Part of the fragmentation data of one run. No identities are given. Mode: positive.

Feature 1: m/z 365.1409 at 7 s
# MZ,Abund
347.1766,84.4
315.8891,100.0
302.8967,71.9
302.0309,56.2
265.0238,87.5
233.0730,71.9
231.1653,81.2
116.1068,56.2

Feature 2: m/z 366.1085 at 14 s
# MZ,Abund
366.1119,100.0
307.0737,3.4
277.0478,3.7
221.0650,5.6
204.0500,3.9
203.0511,79.6
198.0853,3.7
191.0408,6.2
185.0424,15.3
168.0665,3.5
155.0356,3.4
149.0449,3.7

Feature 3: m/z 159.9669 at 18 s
# MZ,Abund
158.0419,100.0
152.9959,73.5
142.0817,67.7
140.9478,50.0
124.9896,50.0
96.0845,76.5

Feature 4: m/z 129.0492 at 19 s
# MZ,Abund
129.0484,100.0
116.9489,4.8
105.0554,8.5
81.0297,6.9

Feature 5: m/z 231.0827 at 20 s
# MZ,Abund
231.0827,100.0
229.1852,3.3
209.0597,4.1
201.9675,4.1
199.0841,2.8
185.0897,5.0
185.0126,4.1
176.0064,2.7
173.0905,4.4
164.9825,4.2
158.0753,7.5
155.0260,5.6
136.9477,3.9
129.0461,3.6
114.9256,4.4
111.0419,3.7

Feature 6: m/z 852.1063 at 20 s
# MZ,Abund
645.0012,11.6
644.0115,100.0
621.0809,4.5
602.3843,4.3
562.5375,3.3
379.1200,3.6
249.1035,3.4
233.0808,7.7
232.0926,4.0
231.0840,59.2

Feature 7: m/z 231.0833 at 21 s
# MZ,Abund
231.0820,100.0
215.0826,3.2
212.0477,2.6
206.9787,4.0
191.0178,2.9
190.9790,4.0
171.0616,5.1
161.0368,4.2
157.9755,2.4
120.0602,1.9
113.0546,3.3
86.0920,2.5

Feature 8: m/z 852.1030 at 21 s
# MZ,Abund
821.0472,4.3
768.8441,6.1
737.9659,4.7
716.1145,4.3
705.0675,4.9
695.7758,4.3
673.4144,4.7
669.0456,4.7
656.5270,4.9
651.0336,5.3
645.9736,5.3
645.0075,26.2
644.0087,100.0
614.5075,5.3
609.0746,4.9
596.9243,5.1
571.9272,5.3
566.9653,4.3
545.2066,7.3
448.0438,4.9
429.1390,7.5
261.0957,4.3
256.0313,6.7
233.0772,10.8
232.0866,6.1
231.0830,69.7
195.1031,4.3
186.0781,4.7

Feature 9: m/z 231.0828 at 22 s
# MZ,Abund
231.0839,100.0
229.0539,7.0
212.0473,6.2
200.0843,5.5
191.0366,5.5
188.1203,4.3
186.1299,10.1
184.1214,4.3
174.9869,4.8
174.0311,7.2
152.0703,5.5
120.0638,7.5
118.0870,12.5
110.0926,7.2
105.0270,7.0

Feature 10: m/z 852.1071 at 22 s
# MZ,Abund
792.8309,6.0
785.0535,8.5
704.3149,6.0
698.8316,6.6
679.0186,7.6
677.8426,13.3
666.2711,6.6
646.0094,9.8
645.0007,17.4
644.0928,6.0
644.0090,100.0
643.8229,8.9
638.7969,5.7
615.4791,5.1
611.0541,12.3
609.5660,11.4
585.4846,7.0
581.9581,7.0
578.0021,13.0
537.1747,7.3
510.9267,5.1
329.0965,8.2
251.1036,5.4
233.0765,5.4
232.0857,7.6
231.0836,83.5
223.0885,5.1
173.0757,5.7

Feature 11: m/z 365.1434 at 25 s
# MZ,Abund
350.8469,51.5
346.1107,51.5
345.3737,100.0
341.0219,82.8
305.8594,65.7
248.9676,60.0
243.1019,71.4

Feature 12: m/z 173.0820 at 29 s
# MZ,Abund
150.9798,55.0
150.0163,100.0
146.9626,62.5
140.9451,50.0
128.9497,45.0
112.9554,95.0
84.9553,57.5
84.0784,42.5

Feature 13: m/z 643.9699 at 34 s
# MZ,Abund
641.1437,100.0
634.6692,66.7
602.0220,70.0
584.7770,83.3
581.9902,60.0
541.8673,73.3
541.2397,86.6
535.9423,80.0
526.9656,83.3
520.4706,56.6
500.8764,70.0
499.8831,93.3
482.0320,96.7
467.3582,96.7
436.9726,70.0
432.3543,86.6
431.7550,60.0
355.1069,56.6
266.9119,70.0
174.0402,76.6
116.0686,93.3

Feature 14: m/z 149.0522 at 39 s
# MZ,Abund
132.0053,65.8
121.0323,79.0
116.9672,65.8
99.0031,100.0
96.9825,44.7

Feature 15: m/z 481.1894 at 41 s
# MZ,Abund
481.1892,100.0
478.1776,8.4
474.8668,5.7
464.7580,5.1
463.1205,5.7
460.9224,7.8
440.1994,8.7
438.8456,6.6
421.1675,6.6
417.0827,4.8
410.8974,6.9
408.0451,6.0
388.8359,6.6
381.0921,6.9
368.0643,7.2
365.1384,4.8
337.0838,9.3

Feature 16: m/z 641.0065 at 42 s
# MZ,Abund
625.1898,100.0
604.2565,48.6
602.0535,65.7
602.0119,74.3
562.8861,60.0
554.8157,54.3
540.0021,45.7
535.7167,48.6
493.8159,80.0
488.9980,68.6
487.9412,48.6
478.1613,74.3
448.9132,45.7
434.8893,48.6
412.8922,77.1
405.8386,54.3
397.8904,62.8
312.8494,48.6
143.0659,51.4

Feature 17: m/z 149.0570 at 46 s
# MZ,Abund
149.0569,100.0
131.9989,7.6
105.0307,17.2
84.9532,4.2
78.9890,6.8

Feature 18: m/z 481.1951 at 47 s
# MZ,Abund
479.1351,66.7
461.7763,100.0
443.4304,95.9
443.1596,91.7
433.0963,79.2
390.0536,87.5
371.0847,100.0
338.0974,87.5
283.9910,100.0
211.0604,95.9
149.0061,91.7

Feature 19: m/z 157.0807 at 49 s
# MZ,Abund
157.0813,100.0
146.9568,7.2
139.0710,7.8
138.0887,4.6
134.9781,8.4
125.0003,24.9
115.9597,5.8
111.9588,5.5
108.9860,8.4
106.9870,13.0
98.9763,7.2

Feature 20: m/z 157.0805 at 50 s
# MZ,Abund
157.0806,100.0
143.0024,5.8
142.9807,16.4
136.9999,7.5
133.9789,11.0
124.9972,22.9
122.0314,6.2
117.9480,8.6
116.9734,7.2
115.9646,9.9
106.9878,8.6
74.9215,8.2

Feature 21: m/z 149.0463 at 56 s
# MZ,Abund
134.0275,73.1
106.0303,53.6
105.0300,100.0
104.0212,82.9
89.0533,95.1
87.0381,75.6

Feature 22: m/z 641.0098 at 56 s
# MZ,Abund
609.7056,40.3
608.8702,33.3
603.0143,35.1
602.0245,100.0
559.8008,45.6
525.8407,43.9
504.8308,28.1
481.8116,56.1
454.7935,38.6
453.9182,29.8
444.9614,36.8
414.8827,29.8
401.0952,40.3
334.0920,43.9
334.0582,45.6
324.9481,33.3

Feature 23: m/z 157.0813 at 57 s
# MZ,Abund
157.0815,100.0
154.9909,6.6
142.9830,29.3
133.9778,7.2
114.9618,6.9
106.9862,18.3

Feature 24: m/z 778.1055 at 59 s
# MZ,Abund
723.5385,5.7
660.9278,4.3
650.8204,5.9
644.0176,10.7
622.0324,4.1
616.6688,3.7
615.7960,3.7
564.7838,6.1
558.8368,3.7
511.3856,6.6
504.7033,4.3
432.9166,5.3
378.9646,5.1
364.9230,3.9
310.8551,3.5
158.0833,14.1
157.0810,100.0
157.0480,6.8
129.0540,4.1

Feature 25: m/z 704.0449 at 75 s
# MZ,Abund
683.5897,3.7
645.0187,15.4
644.0134,100.0
643.8590,4.4
641.0988,3.1
640.9993,5.4
623.0259,3.8
622.0419,7.2
607.7384,3.2
601.5610,4.7
581.8901,3.4
545.7679,5.1
542.9296,4.8
465.3857,4.4
418.9800,3.5
408.9011,3.2
383.9203,4.2
365.1438,3.2
361.1617,3.1
80.9422,3.4

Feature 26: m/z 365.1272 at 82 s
# MZ,Abund
350.1325,25.0
335.3484,34.4
280.8878,39.0
274.9385,34.4
262.8664,29.7
243.0977,100.0
229.0711,43.8

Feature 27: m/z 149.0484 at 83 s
# MZ,Abund
131.9949,52.4
105.0299,100.0

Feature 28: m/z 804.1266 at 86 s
# MZ,Abund
794.7019,6.3
762.9658,10.5
719.1334,6.3
673.7755,9.3
666.8985,5.4
662.7575,7.8
649.0065,8.1
644.0084,24.6
640.6700,9.3
635.3296,10.8
622.0704,6.9
618.7345,5.4
602.7997,7.2
592.8706,8.4
547.9678,10.2
424.0511,5.1
418.8676,7.8
223.0888,7.2
184.1062,7.8
183.0986,100.0
179.0658,6.0
178.9967,6.0

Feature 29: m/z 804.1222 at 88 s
# MZ,Abund
644.0064,19.2
501.3285,3.0
184.0993,15.6
183.0971,100.0

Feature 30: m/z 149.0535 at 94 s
# MZ,Abund
123.0081,40.8
106.0261,44.9
105.0290,100.0

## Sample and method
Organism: Homo sapiens
MS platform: maXis
Run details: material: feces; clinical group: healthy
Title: DrugMetabolism
